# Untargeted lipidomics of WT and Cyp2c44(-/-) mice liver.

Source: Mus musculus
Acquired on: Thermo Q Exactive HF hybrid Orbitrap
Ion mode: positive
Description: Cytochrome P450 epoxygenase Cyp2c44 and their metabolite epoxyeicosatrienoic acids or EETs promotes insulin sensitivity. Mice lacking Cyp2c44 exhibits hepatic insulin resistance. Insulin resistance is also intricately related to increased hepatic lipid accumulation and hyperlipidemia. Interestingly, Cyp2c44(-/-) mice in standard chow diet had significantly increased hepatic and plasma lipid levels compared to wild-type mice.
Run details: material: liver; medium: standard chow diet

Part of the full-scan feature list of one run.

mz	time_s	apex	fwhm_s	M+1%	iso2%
411.383	357	3.0e6	5	-	-
475.261	357	2.5e6	4	-	-
552.366	357	1.2e6	5	-	-
666.436	358	3.7e6	4	42	-
378.212	358	2.6e6	52	21	-
285.222	358	1.7e6	5	-	-
408.231	359	4.0e6	9	22	10
251.047	359	2.3e6	14	-	-
686.441	359	1.8e6	5	-	-
536.335	359	3.6e6	5	-	-
486.415	359	2.4e6	14	35	-
495.463	359	1.6e6	4	-	-
351.326	360	8.5e6	6	26	-
658.366	360	5.3e6	4	41	-
782.484	360	1.2e6	5	39	-
634.541	360	9.9e5	148	-	-
466.329	362	4.3e6	5	25	-
369.384	362	1.9e6	5	-	-
426.394	364	7.1e6	8	29	-
672.423	365	5.6e6	4	40	-
526.446	366	2.9e6	12	34	-
478.389	366	2.5e6	4	-	-
396.395	366	1.9e6	15	-	-
491.369	366	1.7e6	9	-	-
534.390	366	1.7e6	6	-	-
535.397	366	1.3e6	9	-	-
1047.736	366	9.4e6	3	60	-
644.393	366	6.2e6	4	32	-
878.542	366	6.0e6	12	54	27
494.324	366	5.5e6	8	38	-
536.370	366	5.2e6	5	33	-
994.551	366	4.5e6	6	47	-
706.430	366	4.2e6	4	34	-
442.331	366	4.2e6	3	-	-
464.313	366	4.0e6	5	-	-
356.295	366	3.4e6	3	-	-
438.393	366	2.7e6	5	-	-
510.320	366	2.1e6	3	-	-
570.474	366	2.1e6	15	-	-
558.353	366	2.0e6	4	-	-
656.393	366	1.7e6	6	-	-
410.374	366	1.6e6	3	-	-
441.393	366	1.6e6	5	-	-
564.328	366	1.5e6	7	-	-
695.433	366	1.5e6	3	-	-
694.430	366	1.4e6	3	-	-
626.500	366	1.3e6	14	-	-
674.403	366	1.1e6	4	-	-
436.254	366	1.1e6	50	-	-
708.482	366	1.1e6	3	-	-
918.496	366	1.1e6	2	-	-
450.270	366	1.0e6	41	-	-
482.324	367	6.7e6	4	-	-
828.503	367	6.3e6	5	45	-
444.404	367	6.2e6	5	34	-
732.446	367	4.6e6	5	40	-
910.532	367	4.0e6	6	50	-
952.503	367	3.9e6	4	43	-
480.307	367	3.3e6	4	-	-
740.435	367	3.3e6	4	-	-
660.424	367	3.3e6	5	44	-
860.492	367	3.1e6	4	59	-
892.485	367	2.9e6	5	-	-
726.421	367	2.6e6	4	-	-
454.293	367	2.6e6	4	-	-
512.431	367	2.4e6	10	-	-
564.366	367	2.3e6	3	-	-
962.560	367	2.2e6	5	44	-
522.354	367	2.1e6	6	-	-
510.358	367	2.1e6	5	-	-
924.473	367	2.0e6	5	-	-
392.228	367	2.0e6	41	-	-
467.296	367	1.9e6	4	-	-
935.534	367	1.8e6	5	92	-
826.486	367	1.8e6	5	48	-
367.203	367	1.7e6	3	-	-
351.229	367	1.6e6	5	-	-
810.492	367	1.6e6	5	-	-
580.361	367	1.5e6	5	-	-
348.202	367	1.5e6	49	-	-
704.452	367	1.2e6	6	-	-
380.228	367	1.2e6	49	-	-
758.460	367	1.2e6	5	-	-
492.281	367	1.1e6	5	-	-
407.352	367	1.1e6	28	-	-
1026.541	367	1.1e6	5	-	-
514.410	367	1.1e6	45	-	-
414.322	367	1.1e6	34	-	-
844.498	367	1.1e6	5	-	-
448.254	367	1.1e6	11	-	-
594.378	367	1.0e6	3	-	-
496.340	368	1.0e7	5	29	12
673.437	368	5.9e6	4	62	16
966.519	368	5.6e6	6	47	18
846.552	368	5.5e6	5	47	-
854.556	368	5.5e6	5	45	29
428.317	368	5.2e6	5	-	-
868.535	368	4.5e6	8	50	-
381.298	368	4.3e6	4	-	-
494.361	368	4.1e6	4	35	-
664.420	368	4.1e6	4	-	-
284.258	368	4.1e6	3	-	-
848.566	368	4.0e6	5	43	29
676.455	368	4.0e6	7	53	-
381.336	368	3.7e6	5	-	-
678.435	368	3.6e6	5	41	-
886.548	368	3.4e6	5	49	-
452.314	368	3.4e6	4	32	-
844.536	368	3.4e6	5	42	-
496.375	368	3.4e6	5	31	-
862.549	368	3.1e6	5	50	-
500.430	368	2.7e6	7	42	-
812.508	368	2.5e6	5	42	-
884.530	368	2.4e6	5	52	-
650.404	368	2.2e6	4	-	-
896.568	368	2.2e6	6	50	-
814.523	368	2.2e6	5	55	-
556.459	368	2.2e6	5	-	-
746.462	368	2.1e6	5	-	-
286.230	368	2.0e6	4	-	-
654.400	368	2.0e6	3	-	-
521.417	368	2.0e6	3	-	-
772.478	368	1.9e6	4	-	-
336.202	368	1.9e6	49	-	-
505.386	368	1.7e6	7	-	-
508.377	368	1.7e6	6	-	-
528.426	368	1.6e6	12	-	-
860.534	368	1.6e6	5	-	-
668.415	368	1.5e6	5	-	-
542.439	368	1.5e6	7	-	-
690.398	368	1.5e6	5	-	-
864.562	368	1.4e6	7	-	-
812.547	368	1.4e6	5	-	-
928.556	368	1.4e6	5	-	-
692.450	368	1.3e6	10	-	-
481.426	368	1.3e6	4	-	-
716.451	368	1.2e6	11	-	-
758.572	368	1.2e6	5	-	-
586.468	368	1.2e6	30	-	-
854.518	368	1.2e6	3	-	-
686.405	368	1.2e6	5	-	-
826.527	368	1.2e6	5	-	-
778.488	368	1.2e6	3	-	-
598.506	368	1.1e6	9	-	-
700.418	368	1.1e6	5	-	-
836.503	368	1.1e6	7	-	-
549.411	368	1.1e6	9	-	-
850.484	368	1.1e6	5	-	-
754.429	368	1.1e6	5	-	-
612.486	368	1.0e6	15	-	-
331.227	369	1.0e7	3	19	-
403.282	369	9.7e6	4	26	-
450.298	369	4.8e6	3	-	-
427.282	369	4.8e6	3	-	-
303.232	369	4.8e6	5	22	-
852.541	369	4.5e6	10	49	-
422.410	369	2.9e6	10	27	-
892.533	369	2.9e6	8	53	-
924.522	369	2.7e6	7	55	-
894.546	369	2.6e6	8	49	-
876.533	369	2.4e6	9	47	-
542.477	369	2.3e6	7	-	-
678.471	369	2.1e6	2	-	-
285.221	369	2.1e6	10	-	-
900.524	369	1.9e6	10	48	-
403.318	369	1.6e6	2	-	-
519.402	369	1.6e6	8	-	-
666.435	369	1.6e6	5	-	-
662.405	369	1.5e6	5	-	-
760.476	369	1.4e6	5	-	-
676.419	369	1.4e6	4	-	-
420.259	369	1.3e6	49	-	-
449.360	369	1.3e6	8	-	-
413.177	369	1.2e6	7	-	-
411.199	369	1.2e6	10	-	-
468.440	369	1.2e6	11	-	-
369.152	369	1.0e6	8	-	-
866.520	369	9.8e5	7	-	-
202.216	369	5.8e6	36	-	-
554.176	369	5.8e6	4	44	-
652.438	369	4.3e6	6	42	-
287.237	369	3.4e6	4	-	-
353.157	369	1.7e6	10	-	-
712.456	369	1.7e6	4	-	-
397.183	369	1.6e6	10	-	-
408.395	369	1.6e6	12	-	-
341.157	369	1.4e6	11	-	-
330.337	369	1.4e6	7	-	-
339.142	369	1.3e6	10	-	-
455.224	369	1.2e6	10	-	-
718.398	369	1.2e6	7	-	-
399.200	369	1.1e6	11	-	-
355.173	369	1.1e6	10	-	-
547.434	369	1.0e6	5	-	-
624.387	370	1.5e6	7	-	-
295.115	370	1.4e6	10	-	-
688.453	371	3.6e6	10	41	-
638.403	371	2.1e6	10	-	-
451.378	371	1.0e6	11	-	-
698.441	372	2.1e6	5	-	-
